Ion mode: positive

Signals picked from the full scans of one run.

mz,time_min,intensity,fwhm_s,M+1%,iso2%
141.003,2.99,4.9e1,40,-,-
137.974,3.01,3.5e1,40,-,-
140.000,3.03,2.9e1,13,-,-
184.999,3.09,5.9e1,23,-,-
140.962,3.09,3.9e1,28,-,-
113.972,3.11,3.0e1,38,-,-
478.008,3.15,7.4e2,7,19,54
180.063,3.15,2.0e2,3,-,-
162.052,3.15,1.6e2,3,-,-
482.005,3.15,1.2e2,4,-,-
395.043,3.15,1.2e2,3,-,-
196.057,3.15,2.3e1,4,-,-
326.109,3.16,2.8e1,6,-,-
103.065,3.16,2.3e1,4,-,-
114.062,3.20,7.7e1,7,-,-
445.089,3.30,9.2e1,5,-,-
130.977,3.30,2.6e1,11,-,-
182.973,3.30,2.2e1,9,-,-
113.972,3.40,3.4e1,9,-,-
186.969,3.42,4.1e1,12,-,-
505.018,3.43,4.6e2,3,23,58
207.072,3.43,4.0e2,5,-,-
130.073,3.43,3.8e2,4,-,-
369.132,3.43,2.3e2,4,-,-
422.052,3.43,7.4e1,3,-,-
546.043,3.43,2.8e1,5,-,-
304.031,3.43,2.7e1,5,-,-
139.997,3.54,4.2e1,15,-,-
125.974,3.55,2.4e1,64,-,-
757.262,3.57,2.1e2,3,-,-
154.977,3.59,3.6e1,77,17,-
457.139,3.59,2.6e1,5,-,-
277.183,3.60,1.7e2,4,-,-
611.198,3.60,8.8e1,5,-,-
186.978,3.69,5.6e1,7,-,-
369.137,3.71,6.8e1,5,-,-
741.270,3.76,3.3e3,4,38,10
433.139,3.76,5.3e2,3,-,-
129.062,3.76,2.8e1,3,-,-
596.201,3.77,1.1e2,8,-,-
